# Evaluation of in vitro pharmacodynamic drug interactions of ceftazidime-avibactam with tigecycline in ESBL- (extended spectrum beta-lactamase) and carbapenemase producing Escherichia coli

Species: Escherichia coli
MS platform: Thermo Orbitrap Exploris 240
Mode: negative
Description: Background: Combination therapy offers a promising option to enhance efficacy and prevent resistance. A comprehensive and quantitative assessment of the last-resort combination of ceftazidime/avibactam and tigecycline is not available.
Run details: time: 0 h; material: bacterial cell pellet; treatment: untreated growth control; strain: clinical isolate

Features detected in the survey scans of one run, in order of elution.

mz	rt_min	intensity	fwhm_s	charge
77.0286	9.82	1.7e6	8	-
293.0288	9.83	1.1e5	21	-
320.0478	9.86	1.5e5	23	-
145.0620	9.87	1.8e6	7	1
230.0396	9.87	9.9e5	6	1
227.0652	9.87	5.1e5	7	1
73.0296	9.87	3.7e5	6	-
106.0412	9.87	1.7e5	2	-
250.9818	9.87	1.4e5	52	-
179.0564	9.91	3.4e5	28	-
180.9238	9.94	1.8e5	56	-
61.0182	9.96	2.0e6	3	-
156.9911	9.96	7.2e5	3	-
130.9924	9.97	1.3e5	3	-
160.0825	9.99	8.1e5	8	-
125.0434	10.01	3.9e5	8	1
130.9924	10.01	2.0e5	4	-
156.9911	10.04	7.2e5	6	-
134.8651	10.04	2.9e5	32	-
132.8681	10.05	5.2e5	2	-
123.9023	10.05	2.8e5	8	-
136.8635	10.05	1.5e5	58	-
61.0182	10.07	2.0e6	11	-
179.0384	10.07	1.6e5	63	1
108.0426	10.08	6.0e5	2	-
61.0182	10.11	1.9e6	4	-
232.9249	10.11	1.1e5	108	-
156.9911	10.12	6.5e5	8	-
73.0296	10.12	3.9e5	8	-
61.0182	10.14	2.1e6	4	-
251.0775	10.14	2.8e5	5	1
160.0826	10.15	1.7e6	29	-
190.0458	10.15	6.9e5	9	1
106.0413	10.15	1.7e5	4	-
282.0079	10.15	1.2e5	7	-
193.0202	10.16	2.2e6	8	-
239.0743	10.16	8.6e5	6	-
245.0601	10.16	3.5e5	31	-
291.1143	10.16	1.8e5	8	-
77.0286	10.17	4.8e5	4	-
278.0008	10.17	1.1e5	45	-
154.0625	10.18	1.3e5	31	-
61.0182	10.19	1.9e6	4	-
166.0013	10.19	1.7e5	9	-
156.9911	10.23	6.5e5	4	-
127.0015	10.24	7.2e5	19	-
259.1302	10.24	1.5e5	6	1
61.0182	10.25	2.1e6	3	-
155.0020	10.25	3.4e5	76	-
61.0182	10.27	1.9e6	3	-
73.0296	10.28	3.9e5	6	-
321.0497	10.28	1.6e5	9	1
156.9911	10.30	6.2e5	2	-
89.0246	10.32	3.7e5	3	-
61.0182	10.33	2.0e6	7	-
132.8681	10.33	4.3e5	5	-
123.9023	10.39	2.3e5	23	-
237.0619	10.39	1.9e5	24	-
156.9911	10.41	6.4e5	12	-
132.8681	10.43	4.3e5	13	-
235.9739	10.43	1.3e5	145	-
61.0182	10.46	1.9e6	5	-
259.1302	10.48	1.9e5	6	1
131.0352	10.50	3.6e5	7	1
256.1306	10.50	1.8e5	6	1
61.0182	10.53	2.0e6	6	-
127.0015	10.55	5.9e5	15	-
146.9662	10.56	2.4e6	14	-
160.0826	10.56	8.1e5	22	-
173.0822	10.56	2.6e5	6	1
61.0182	10.57	1.9e6	8	-
158.9393	10.58	2.8e5	3	-
132.8681	10.59	3.9e5	4	-
156.9911	10.60	6.1e5	8	-
134.8949	10.61	2.4e5	8	-
123.9023	10.69	2.6e5	8	-
89.0245	10.70	3.5e5	4	-
142.0204	10.70	2.7e5	45	-
156.9911	10.71	6.0e5	6	1
172.9581	10.72	3.0e5	34	-
131.0352	10.74	4.9e5	4	1
83.0252	10.74	3.7e5	10	-
187.0250	10.74	1.7e5	6	-
156.9911	10.75	5.9e5	11	-
131.0352	10.77	4.8e5	4	-
83.0252	10.78	3.4e5	4	-
89.0246	10.78	3.4e5	4	-
61.0182	10.79	1.9e6	3	-
61.0182	10.81	2.0e6	10	-
83.0252	10.84	4.0e5	11	-
106.0412	10.84	2.7e5	2	-
119.0172	10.84	2.1e5	35	-
61.0182	10.85	1.9e6	5	-
194.9061	10.86	5.8e5	23	-
146.9661	10.92	2.0e6	3	-
127.0015	10.92	4.6e5	4	-
61.0182	10.93	1.9e6	6	-
194.9061	10.93	6.0e5	3	-
410.5643	10.93	1.5e5	6	2
132.8680	10.95	3.9e5	17	-
245.1145	10.96	1.3e5	7	1
160.0826	10.97	5.8e5	9	-
288.1204	10.97	3.3e5	7	1
146.9661	10.98	2.1e6	6	-
134.8663	10.98	1.2e5	38	-
156.9911	10.99	5.8e5	12	-
132.8680	11.00	4.3e5	3	-
127.0015	11.02	4.4e5	4	-
249.0553	11.02	4.1e5	8	1
278.0188	11.02	1.4e5	75	-
146.9662	11.04	2.1e6	4	-
73.0296	11.06	4.0e5	7	-
127.0016	11.06	3.8e5	4	-
103.0038	11.06	1.1e5	13	-
60.0174	11.08	2.4e6	2	-
276.0234	11.09	3.5e5	79	-
156.9911	11.13	5.7e5	6	-
83.0252	11.13	3.7e5	11	-
179.0384	11.13	1.6e5	30	-
129.0195	11.15	2.1e5	6	1
85.0296	11.15	1.3e5	10	-
61.0181	11.21	1.9e6	5	-
160.0826	11.21	6.9e5	9	-
83.0252	11.24	4.7e5	9	-
89.0245	11.24	4.1e5	38	-
106.0412	11.24	3.9e5	2	-
344.0329	11.24	3.1e5	10	1
410.0622	11.24	1.2e5	11	-
657.1245	11.24	1.1e5	7	-
61.0182	11.25	2.3e6	7	-
155.0020	11.25	5.3e5	67	-
156.9911	11.25	5.1e5	4	-
428.0595	11.25	3.2e5	9	-
635.1423	11.25	2.1e5	7	1
328.0588	11.26	1.0e6	10	1
653.1395	11.26	4.7e5	5	1
406.0025	11.26	4.6e5	4	1
73.0296	11.26	4.4e5	5	-
307.0747	11.26	3.2e5	6	-
272.0890	11.26	3.0e5	6	1
613.1603	11.26	2.2e5	4	1
675.1214	11.26	1.7e5	6	1
332.1467	11.27	1.4e5	6	1
245.1145	11.28	1.5e6	5	1
187.0250	11.28	8.0e5	5	1
347.0532	11.28	1.2e5	7	-
159.0664	11.29	1.4e5	6	-
73.0296	11.31	4.2e5	3	-
61.0183	11.32	2.0e6	3	-
169.8775	11.32	5.5e5	6	-
158.9120	11.32	2.5e5	4	-
160.9117	11.32	2.2e5	5	-
169.8749	11.32	2.0e5	6	-
167.8778	11.33	6.1e5	6	-
123.9022	11.33	2.6e5	145	-
171.8746	11.33	2.0e5	6	-
65.0146	11.33	2.0e5	34	-
156.9911	11.34	5.0e5	19	-
272.8834	11.34	2.0e5	7	-
125.9005	11.34	1.1e5	229	-
146.9662	11.36	9.9e5	6	-
73.0296	11.36	4.1e5	4	-
208.9348	11.36	1.7e5	8	-
161.0457	11.39	1.4e5	13	-
132.8680	11.40	3.0e5	4	-
231.0236	11.40	2.4e5	5	1
200.9865	11.41	2.1e6	4	1
134.8948	11.41	1.9e6	7	-
61.0181	11.42	2.1e6	2	-
194.9971	11.42	1.5e6	4	1
189.0407	11.42	5.7e5	6	1
171.0301	11.42	1.1e5	6	-
147.0497	11.43	6.8e5	4	-
662.6032	11.43	1.6e5	4	-
179.0382	11.43	1.5e5	3	-
744.1049	11.43	1.4e5	6	1
73.5677	11.43	1.4e5	5	-
540.0539	11.44	1.8e6	6	1
328.0711	11.44	2.1e5	4	-
134.8649	11.44	1.8e5	31	-
133.0522	11.45	5.0e5	3	-
831.1369	11.45	1.4e5	7	1
406.0024	11.45	1.1e5	9	1
150.0594	11.47	5.9e5	3	-
809.1546	11.47	2.2e5	6	1
403.5563	11.48	1.7e6	6	2
133.0144	11.48	2.7e5	19	-
306.0405	11.48	1.5e5	7	-
184.9710	11.49	2.1e5	8	-
100.9337	11.49	1.9e5	11	-
808.1184	11.49	1.2e5	6	1
128.0355	11.50	1.3e6	4	1
106.0696	11.50	4.4e5	5	-
331.0552	11.50	3.0e5	6	1
165.9603	11.50	2.4e5	7	-
246.9713	11.50	1.9e5	7	1
78.9591	11.50	1.2e5	5	-
61.0182	11.51	2.1e6	4	-
183.9709	11.51	1.7e6	7	-
245.9713	11.51	1.7e6	8	-
